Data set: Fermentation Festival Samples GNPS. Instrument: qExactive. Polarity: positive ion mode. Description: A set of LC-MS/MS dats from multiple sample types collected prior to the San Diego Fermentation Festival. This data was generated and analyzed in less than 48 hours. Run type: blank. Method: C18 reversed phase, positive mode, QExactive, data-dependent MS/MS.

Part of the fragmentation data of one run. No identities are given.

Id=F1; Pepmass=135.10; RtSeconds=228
105.070,6.9
107.050,26.4
107.086,100.0
122.121,4.8
END

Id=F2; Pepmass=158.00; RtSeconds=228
102.092,7.9
106.992,74.6
125.002,100.0
137.847,1.3
139.982,1.7
158.004,2.9
END

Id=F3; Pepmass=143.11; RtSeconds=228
101.071,12.0
101.950,10.7
102.013,12.6
107.086,2.8
114.965,5.0
119.961,3.4
120.024,100.0
125.096,13.0
143.107,17.5
END

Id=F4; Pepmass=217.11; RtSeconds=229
101.060,9.9
111.044,50.3
129.054,18.7
129.070,21.4
155.070,100.0
168.970,5.2
173.081,93.5
193.947,41.2
199.096,6.2
END

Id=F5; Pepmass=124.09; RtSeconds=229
100.953,3.9
101.026,14.0
114.149,2.3
116.966,5.2
118.963,17.3
124.087,100.0
END

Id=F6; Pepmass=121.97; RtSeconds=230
116.966,100.0
END

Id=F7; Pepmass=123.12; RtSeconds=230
100.025,100.0
116.966,4.0
117.966,19.7
118.035,19.2
123.117,47.9
END

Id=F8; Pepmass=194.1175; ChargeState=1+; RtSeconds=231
107.050,2.3
108.961,1.2
135.044,37.4
136.112,5.9
141.970,15.3
142.978,7.2
156.958,2.0
170.973,23.8
194.117,100.0
END

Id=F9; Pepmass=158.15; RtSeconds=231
102.092,25.8
106.992,27.7
116.107,0.7
121.832,0.7
125.003,43.2
134.881,0.7
139.982,1.1
158.154,100.0
END

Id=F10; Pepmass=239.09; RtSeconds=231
105.034,9.5
142.921,4.0
163.076,5.7
192.948,18.4
215.964,4.4
239.089,100.0
END

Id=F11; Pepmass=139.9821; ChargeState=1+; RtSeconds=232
111.969,1.6
116.966,100.0
139.982,72.0
END

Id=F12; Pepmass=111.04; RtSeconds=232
101.026,100.0
END

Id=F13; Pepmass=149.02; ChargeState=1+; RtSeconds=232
105.034,14.0
107.951,0.7
111.044,0.9
115.970,1.8
121.029,16.0
121.101,2.0
131.049,4.4
131.086,0.7
138.986,0.7
149.023,100.0
END

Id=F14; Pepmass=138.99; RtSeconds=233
113.964,12.2
115.970,100.0
116.972,3.0
121.028,29.6
121.101,9.7
128.019,2.6
END

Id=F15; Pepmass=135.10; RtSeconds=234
105.070,6.5
107.049,25.1
107.086,100.0
END

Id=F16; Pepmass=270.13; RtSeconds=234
119.086,2.1
136.112,2.8
158.096,1.1
176.143,47.0
184.052,10.9
194.073,6.1
212.083,65.9
252.114,100.0
END

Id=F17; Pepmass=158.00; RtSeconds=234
102.092,20.1
106.992,79.9
111.968,2.5
125.003,100.0
139.982,2.6
149.108,1.3
158.003,2.9
END

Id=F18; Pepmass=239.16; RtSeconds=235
105.034,28.6
127.167,20.3
177.127,35.9
192.948,79.2
200.919,26.7
215.963,22.7
221.116,22.7
239.162,100.0
END

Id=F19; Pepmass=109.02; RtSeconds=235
104.624,100.0
END

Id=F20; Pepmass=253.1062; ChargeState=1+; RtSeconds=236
175.075,16.9
177.147,4.5
189.090,24.5
193.086,6.6
197.117,4.5
199.075,53.9
207.065,34.5
207.101,36.8
217.086,100.0
235.096,66.6
END

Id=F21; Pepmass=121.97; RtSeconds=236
104.009,1.6
116.966,100.0
END

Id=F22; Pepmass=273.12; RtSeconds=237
177.147,42.3
215.083,39.7
255.115,100.0
END

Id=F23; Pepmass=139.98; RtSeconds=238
111.968,1.2
116.966,100.0
139.982,68.9
END

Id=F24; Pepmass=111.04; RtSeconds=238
111.044,45.6
111.081,100.0
111.092,26.1
END

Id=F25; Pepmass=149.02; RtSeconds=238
105.034,15.5
107.049,2.2
111.044,0.9
115.970,0.9
121.029,18.3
121.101,3.0
130.966,1.9
131.049,4.6
138.986,0.6
149.023,100.0
END

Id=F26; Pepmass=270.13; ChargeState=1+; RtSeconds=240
119.086,1.2
135.020,1.1
136.113,1.5
176.143,42.3
184.052,9.4
194.073,5.6
194.153,1.2
212.083,54.2
252.115,100.0
END

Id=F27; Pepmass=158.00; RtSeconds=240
102.092,13.2
106.992,66.2
111.969,2.1
125.003,100.0
127.105,1.2
139.984,1.5
158.003,2.0
END

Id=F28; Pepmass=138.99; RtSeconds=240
107.034,2.2
111.044,2.5
111.081,1.8
113.964,9.6
115.970,100.0
116.972,7.3
118.096,1.9
121.029,24.8
121.101,11.5
END

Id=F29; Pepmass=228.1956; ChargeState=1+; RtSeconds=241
109.101,95.7
111.081,18.3
119.086,25.0
123.117,12.6
133.101,29.2
137.096,16.6
147.117,23.6
151.148,16.9
175.148,100.0
193.159,29.4
END

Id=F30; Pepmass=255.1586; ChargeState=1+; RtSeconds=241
109.101,10.9
125.096,3.6
137.096,5.3
139.075,11.2
149.133,11.7
151.148,11.5
167.143,7.7
191.143,4.7
193.158,4.3
195.138,100.0
END
